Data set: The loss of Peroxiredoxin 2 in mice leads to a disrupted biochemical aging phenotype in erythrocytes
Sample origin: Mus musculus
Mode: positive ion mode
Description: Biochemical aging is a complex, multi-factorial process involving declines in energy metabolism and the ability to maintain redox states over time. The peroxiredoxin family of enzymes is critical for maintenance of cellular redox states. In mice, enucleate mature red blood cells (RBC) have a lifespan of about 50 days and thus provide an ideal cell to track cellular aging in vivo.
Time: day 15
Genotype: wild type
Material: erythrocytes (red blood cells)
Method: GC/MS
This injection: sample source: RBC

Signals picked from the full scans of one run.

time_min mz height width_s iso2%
6.45 112.2 1.9e5 3 -
6.45 69.1 1.5e5 2 -
6.45 224.2 1.4e5 1 -
6.45 68.2 6.8e4 2 -
6.46 341.1 1.8e5 1 -
6.46 112.0 1.7e5 2 -
6.46 56.1 1.2e5 2 -
6.46 98.1 9.6e4 2 -
6.46 111.5 8.9e4 2 -
6.46 325.0 9.8e4 2 -
6.46 120.2 6.5e4 1 -
6.47 146.4 1.3e5 3 -
6.49 174.2 1.6e5 1 -
6.50 205.8 6.6e4 3 -
6.50 76.1 1.1e5 4 -
6.50 66.0 7.4e4 2 -
6.51 298.6 8.9e4 2 -
6.51 86.2 6.6e4 2 -
6.52 146.5 1.2e5 3 -
6.52 192.1 9.1e4 3 -
6.53 74.4 1.1e5 2 -
6.54 206.5 1.7e5 2 -
6.56 132.3 7.4e4 2 -
6.56 209.1 1.1e5 4 -
6.57 133.0 9.6e4 3 -
6.57 282.2 6.3e4 2 -
6.58 72.0 1.0e5 1 -
6.58 117.1 8.6e4 2 -
6.58 193.2 8.3e4 1 -
6.58 267.2 8.0e4 1 -
6.58 192.1 8.5e4 2 -
6.59 72.4 1.9e5 2 -
6.59 146.4 1.4e5 4 -
6.60 96.1 6.3e4 3 -
6.63 188.1 7.6e4 1 -
6.63 149.0 6.6e4 4 -
6.64 466.0 6.9e4 2 -
6.64 193.3 6.7e4 2 -
6.65 133.2 7.1e4 5 -
6.67 74.5 1.1e5 2 -
